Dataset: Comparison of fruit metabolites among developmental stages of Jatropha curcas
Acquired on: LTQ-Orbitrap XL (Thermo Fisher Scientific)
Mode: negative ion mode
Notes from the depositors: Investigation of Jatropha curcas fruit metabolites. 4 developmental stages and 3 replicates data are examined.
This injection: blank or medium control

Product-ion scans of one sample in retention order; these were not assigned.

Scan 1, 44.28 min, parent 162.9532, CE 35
125.072,100|127.071,78|127.851,2|133.009,3

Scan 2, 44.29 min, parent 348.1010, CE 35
207.188,100|304.063,86

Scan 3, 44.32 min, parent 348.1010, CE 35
207.122,100|304.070,83

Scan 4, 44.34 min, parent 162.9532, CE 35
119.140,5|125.070,57|127.036,100

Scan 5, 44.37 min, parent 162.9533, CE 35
77.158,2|105.574,3|119.205,8|125.079,93|126.988,100

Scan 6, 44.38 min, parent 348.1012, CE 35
207.052,100|304.063,87

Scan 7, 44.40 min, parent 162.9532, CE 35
61.938,2|99.027,3|118.972,5|125.022,98|127.066,100

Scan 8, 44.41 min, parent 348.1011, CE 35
207.028,100|304.033,78

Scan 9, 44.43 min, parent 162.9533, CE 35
125.072,100|126.963,98|145.127,2

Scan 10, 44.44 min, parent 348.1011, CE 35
207.056,100|304.133,88

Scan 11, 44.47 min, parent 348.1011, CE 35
207.026,100|304.059,84

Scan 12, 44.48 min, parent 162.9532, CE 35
118.989,6|125.077,77|127.055,100|134.021,4|135.061,2|135.963,4

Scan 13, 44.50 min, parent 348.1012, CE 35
207.055,100|304.026,85

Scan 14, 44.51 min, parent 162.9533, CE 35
106.144,2|119.121,2|124.959,80|127.036,100|135.066,2

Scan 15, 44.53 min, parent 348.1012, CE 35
207.016,100|304.059,83

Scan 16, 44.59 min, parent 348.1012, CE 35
207.100,100|304.046,91

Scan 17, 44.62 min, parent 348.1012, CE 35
207.134,100|304.053,87

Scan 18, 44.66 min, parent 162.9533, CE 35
77.049,2|125.004,96|127.026,100

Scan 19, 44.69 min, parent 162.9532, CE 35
119.086,10|125.058,100|127.049,82|146.996,5

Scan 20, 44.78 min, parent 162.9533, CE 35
112.876,2|117.136,3|119.092,8|120.885,2|125.091,90|126.962,100

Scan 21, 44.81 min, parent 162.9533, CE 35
72.848,3|125.046,92|127.103,100|135.210,6

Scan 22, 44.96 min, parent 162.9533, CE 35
113.134,2|119.148,6|121.057,2|125.041,91|126.952,100|134.944,6|145.158,2

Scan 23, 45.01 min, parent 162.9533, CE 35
77.982,4|119.041,6|125.028,89|126.932,100|135.096,2|143.111,3

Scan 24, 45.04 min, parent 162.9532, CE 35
117.064,2|119.007,2|120.146,5|125.012,84|127.054,100

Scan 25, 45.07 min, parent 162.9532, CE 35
125.010,90|126.989,100|133.935,2

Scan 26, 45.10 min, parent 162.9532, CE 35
118.969,4|120.972,3|125.029,100|127.040,78|144.969,3

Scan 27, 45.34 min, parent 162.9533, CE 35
125.065,89|127.033,100|131.005,4|135.031,2

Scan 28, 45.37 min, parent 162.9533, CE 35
106.130,2|119.034,11|125.046,100|126.953,85|131.153,3

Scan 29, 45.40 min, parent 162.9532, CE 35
101.131,5|125.068,100|126.992,89|142.953,4

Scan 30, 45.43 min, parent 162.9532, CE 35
124.927,100|127.048,90|130.872,1|135.118,3

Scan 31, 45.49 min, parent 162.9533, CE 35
101.138,2|125.086,84|127.018,100|133.177,3|136.117,3

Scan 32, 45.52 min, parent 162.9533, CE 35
119.039,5|124.963,83|127.049,100

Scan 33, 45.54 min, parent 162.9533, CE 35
103.125,3|119.145,3|125.012,93|127.030,100

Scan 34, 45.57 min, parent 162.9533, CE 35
93.075,2|125.054,87|127.072,100|133.972,3

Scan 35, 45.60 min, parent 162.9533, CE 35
88.923,3|118.956,5|124.952,84|127.028,100|134.069,3

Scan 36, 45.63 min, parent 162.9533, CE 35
117.123,3|119.099,7|125.046,64|127.032,100|143.182,4

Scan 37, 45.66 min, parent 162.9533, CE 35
73.113,4|120.363,3|125.057,100|126.969,84|135.205,4

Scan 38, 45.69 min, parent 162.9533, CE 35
85.223,3|119.214,10|125.094,100|127.032,88

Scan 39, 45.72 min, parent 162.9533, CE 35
119.121,9|124.920,92|127.058,100

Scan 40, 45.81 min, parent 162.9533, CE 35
73.078,3|119.011,6|125.032,94|126.985,100

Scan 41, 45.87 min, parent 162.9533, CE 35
125.062,100|127.014,66|145.049,2

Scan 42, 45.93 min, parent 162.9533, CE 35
119.056,6|124.940,100|127.048,77|134.119,2|145.167,2

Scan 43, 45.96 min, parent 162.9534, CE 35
115.917,4|119.105,5|125.004,100|127.001,94

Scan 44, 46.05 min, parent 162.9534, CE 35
90.876,2|95.049,1|121.024,3|124.999,100|126.942,91|135.151,2

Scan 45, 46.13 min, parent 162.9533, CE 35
85.084,8|87.036,4|119.112,3|125.049,100|126.953,86|135.013,3|145.109,4

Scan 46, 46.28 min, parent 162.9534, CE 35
101.026,2|118.942,6|124.992,88|127.021,100|134.875,2

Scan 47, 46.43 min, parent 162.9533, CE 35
118.847,2|124.988,79|127.084,100

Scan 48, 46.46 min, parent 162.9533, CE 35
118.936,9|120.040,2|125.029,80|127.057,100|134.161,2

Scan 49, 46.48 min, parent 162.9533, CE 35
118.998,1|125.067,100|127.014,66|135.157,2|136.112,1

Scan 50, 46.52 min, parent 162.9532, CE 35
119.030,1|119.888,2|121.068,2|125.079,86|126.943,100

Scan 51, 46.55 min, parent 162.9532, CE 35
119.083,10|125.024,94|127.046,100|135.932,2

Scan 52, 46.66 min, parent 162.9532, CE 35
101.018,1|107.143,1|119.098,9|125.009,100|127.134,73

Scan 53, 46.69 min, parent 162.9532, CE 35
119.079,4|125.055,94|127.112,100

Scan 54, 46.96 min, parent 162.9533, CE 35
125.046,85|126.991,100|162.956,37

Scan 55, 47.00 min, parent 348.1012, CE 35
207.124,100|304.155,75

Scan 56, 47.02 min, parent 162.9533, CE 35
119.149,2|119.950,2|124.931,84|127.076,100

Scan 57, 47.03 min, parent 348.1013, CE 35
207.041,100|233.053,1|270.149,1|304.043,91|313.921,1

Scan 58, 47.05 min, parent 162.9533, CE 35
105.074,3|119.069,5|124.991,91|127.005,100|144.932,3|147.051,2

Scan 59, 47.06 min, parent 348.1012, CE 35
207.009,100|304.091,86

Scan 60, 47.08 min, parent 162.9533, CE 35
105.941,3|125.009,100|127.024,72
